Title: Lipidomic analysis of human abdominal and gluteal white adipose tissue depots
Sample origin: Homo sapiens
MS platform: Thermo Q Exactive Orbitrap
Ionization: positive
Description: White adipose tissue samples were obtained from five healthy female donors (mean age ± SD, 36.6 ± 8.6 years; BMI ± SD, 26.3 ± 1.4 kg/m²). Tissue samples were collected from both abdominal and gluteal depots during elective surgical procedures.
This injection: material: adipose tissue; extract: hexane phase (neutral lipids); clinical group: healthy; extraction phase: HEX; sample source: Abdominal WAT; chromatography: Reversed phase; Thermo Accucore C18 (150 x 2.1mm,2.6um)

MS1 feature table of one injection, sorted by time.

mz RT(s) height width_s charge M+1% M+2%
446.3490 600 7.8e4 189 - - -
754.6569 600 5.7e4 13 - - -
998.2915 603 4.9e5 11 1 98 89
514.4848 603 7.4e4 35 - - -
317.1157 603 7.0e4 61 - - -
505.8927 603 6.3e4 13 - - -
409.2728 606 5.5e4 45 - - -
890.7819 608 1.8e5 290 - - -
904.7638 608 8.0e4 138 - - -
301.9010 608 6.8e4 208 - - -
916.7991 608 6.3e4 27 - - -
519.4402 611 1.9e5 45 1 36 -
349.0610 611 7.2e4 53 - - -
561.1110 611 6.6e4 19 - - -
417.3469 611 6.2e4 40 - - -
476.3593 611 6.2e4 29 - - -
335.1261 614 5.0e5 253 1 25 -
509.5059 614 4.0e5 16 1 38 -
531.4874 614 2.4e5 11 - - -
447.3839 614 1.1e5 125 - - -
624.8488 614 9.1e4 213 - - -
422.8827 614 8.5e4 247 - - -
569.4005 614 7.1e4 16 - - -
611.5465 614 6.1e4 45 - - -
521.3195 616 1.7e5 11 - - -
554.4284 616 1.4e5 29 - - -
261.1118 616 8.0e4 221 - - -
478.8452 616 7.7e4 170 - - -
866.7798 616 7.6e4 104 - - -
385.1550 616 7.0e4 53 - - -
337.2359 616 7.0e4 37 - - -
299.1109 619 1.8e5 224 - - -
692.8366 619 6.7e4 40 - - -
518.4582 622 1.1e6 19 1 35 -
531.4422 622 5.9e5 21 1 34 -
343.1320 622 2.8e5 495 - - -
622.5058 622 1.8e5 19 - - -
447.2794 622 1.5e5 373 - - -
511.3562 622 1.4e5 19 - - -
504.4428 622 1.3e5 11 - - -
736.6106 622 1.1e5 21 - - -
259.1331 622 9.8e4 282 - - -
477.0978 622 9.6e4 11 - - -
415.1066 622 9.0e4 437 - - -
495.3828 622 8.0e4 13 - - -
497.4577 622 7.9e4 37 - - -
294.2413 622 7.8e4 19 - - -
907.7791 622 7.6e4 85 - - -
546.8328 622 6.5e4 24 - - -
369.3525 624 1.1e6 13 1 29 -
473.4001 624 8.6e5 16 1 34 -
357.1478 624 6.9e5 101 - - -
371.1635 624 5.7e5 27 1 17 -
780.6368 624 5.0e5 16 1 43 -
672.5443 624 3.4e5 13 1 40 -
580.4953 624 3.1e5 11 - - -
904.8325 624 2.8e5 780 - - -
662.5022 624 2.5e5 13 - - -
385.1791 624 2.4e5 24 - - -
585.4511 624 2.3e5 13 - - -
517.4617 624 2.3e5 11 - - -
642.5325 624 2.0e5 29 - - -
524.5053 624 2.0e5 11 - - -
546.4889 624 1.6e5 11 - - -
696.5791 624 1.4e5 37 - - -
302.1451 624 1.3e5 224 - - -
511.4739 624 1.1e5 13 - - -
893.8011 624 1.1e5 312 - - -
556.5317 624 1.1e5 11 - - -
442.1259 624 1.0e5 453 - - -
881.7604 624 1.0e5 51 - - -
573.8510 624 1.0e5 288 - - -
901.8067 624 1.0e5 315 - - -
668.5480 624 9.1e4 72 - - -
426.8427 624 8.6e4 266 - - -
955.7606 624 8.0e4 11 - - -
659.2889 624 7.9e4 19 - - -
257.1906 624 7.5e4 176 - - -
411.1731 624 7.5e4 112 - - -
546.4647 624 7.3e4 11 - - -
446.8892 624 7.2e4 48 - - -
862.7872 624 6.9e4 128 - - -
656.5833 624 6.8e4 51 - - -
289.2744 624 6.5e4 194 - - -
528.4999 627 1.3e5 40 - - -
436.8718 627 1.3e5 467 - - -
505.8648 627 1.2e5 304 - - -
411.1201 627 7.9e4 162 - - -
454.8668 627 7.8e4 154 - - -
479.2631 627 6.2e4 24 - - -
774.2537 630 1.2e6 13 1 73 56
533.4558 630 2.6e5 19 - - -
577.4444 632 4.9e5 13 - - -
561.4503 632 4.7e5 19 - - -
556.4943 632 4.4e5 21 1 33 -
704.4139 635 4.4e5 21 - - -
708.5626 635 3.9e5 16 - - -
293.2116 635 3.4e5 924 - - -
1045.6508 635 2.5e5 19 1 71 -
836.5292 635 2.3e5 19 - - -
670.4109 635 2.2e5 13 - - -
792.6061 635 2.0e5 13 - - -
754.6207 635 1.8e5 29 - - -
905.8370 635 1.7e5 713 - - -
383.3160 635 1.5e5 13 - - -
753.4240 638 1.5e6 11 1 46 -
745.4920 638 8.3e5 13 1 61 -
731.4922 638 8.1e5 16 1 65 -
770.4154 638 5.6e5 13 - - -
821.4100 638 4.7e5 11 - - -
743.3932 638 4.1e5 13 - - -
722.5026 638 3.8e5 21 - - -
648.4269 638 3.6e5 11 - - -
750.5223 638 2.6e5 16 - - -
668.6206 638 2.3e5 21 - - -
776.5385 638 2.1e5 13 - - -
571.4620 638 1.9e5 38 - - -
879.8202 638 1.9e5 724 - - -
1070.7585 638 1.5e5 13 - - -
279.1807 638 1.1e5 459 - - -
342.3738 638 8.6e4 416 - - -
722.5300 640 1.5e6 24 - - -
752.5382 640 1.1e6 21 1 64 17
721.5083 640 6.6e5 16 - - -
706.4945 640 6.5e5 13 1 66 -
685.4856 640 4.7e5 16 - - -
780.5345 640 4.2e5 13 1 65 -
751.5240 640 2.2e5 16 - - -
720.5138 640 1.8e5 11 - - -
527.4359 640 1.8e5 99 - - -
257.1372 640 1.2e5 221 - - -
371.3276 640 1.1e5 91 - - -
341.2330 640 8.5e4 416 - - -
1075.7123 643 3.9e5 21 1 61 -
486.3800 643 8.9e4 352 - - -
564.4996 646 8.8e5 8 - - -
547.4733 646 7.8e5 11 1 39 -
522.5987 646 1.3e5 46 - - -
592.5311 646 1.1e5 11 - - -
476.3594 646 9.8e4 43 - - -
582.5103 648 1.0e6 14 1 41 -
608.5264 648 9.5e5 16 1 42 -
587.4661 648 7.5e5 14 1 38 -
344.2285 648 1.4e5 332 - - -
337.2742 648 1.1e5 22 - - -
511.4739 648 9.9e4 27 - - -
452.2346 648 7.1e4 16 - - -
613.4820 651 4.4e5 19 - - -
629.4568 651 1.3e5 14 - - -
642.5328 651 1.1e5 70 - - -
656.5502 651 1.0e5 65 - - -
681.9981 651 1.0e5 91 - - -
865.7698 651 9.4e4 147 - - -
461.3650 651 8.9e4 113 - - -
786.6025 651 8.5e4 16 - - -
328.3582 651 6.8e4 75 - - -
522.5255 654 2.9e5 11 - - -
300.8959 654 2.2e5 762 - - -
533.4558 654 1.7e5 11 - - -
817.5736 654 8.3e4 147 - - -
363.2941 654 7.0e4 27 - - -
432.2814 657 9.7e4 246 - - -
395.2890 657 9.3e4 123 - - -
522.3861 657 9.1e4 13 - - -
307.8574 657 8.2e4 89 - - -
550.2190 659 4.3e5 14 1 51 -
1072.3105 659 4.1e5 11 1 104 107
317.8861 659 1.2e5 160 - - -
549.9191 659 1.1e5 163 - - -
385.8738 659 9.5e4 152 - - -
305.9128 659 7.3e4 67 - - -
682.5633 659 7.0e4 40 - - -
634.5422 662 1.1e6 21 1 46 -
639.4976 662 5.5e5 19 1 37 -
760.5858 662 1.0e5 21 - - -
655.4720 662 1.0e5 16 - - -
358.8546 662 1.0e5 160 - - -
904.7636 662 7.3e4 54 - - -
375.8449 662 6.4e4 56 - - -
439.8171 664 8.7e4 112 - - -
492.8857 664 7.9e4 73 - - -
746.5644 664 7.3e4 16 - - -
446.8889 664 7.3e4 152 - - -
598.5058 667 1.4e6 16 1 36 -
603.4611 667 8.1e5 16 1 38 -
546.4562 667 3.6e5 13 - - -
540.3951 667 2.4e5 13 - - -
619.4353 667 1.9e5 16 1 49 -
535.4403 667 9.9e4 11 - - -
269.1755 667 6.4e4 29 - - -
578.4486 670 1.1e5 38 - - -
797.7437 670 6.5e4 32 - - -
528.4257 670 6.2e4 19 - - -
642.4727 670 6.2e4 19 - - -
538.5207 673 5.2e5 13 1 39 -
560.5025 673 3.9e5 11 1 42 -
520.5101 673 1.6e5 11 - - -
368.8834 673 1.5e5 652 - - -
550.4181 673 9.9e4 131 - - -
734.5704 673 8.9e4 16 - - -
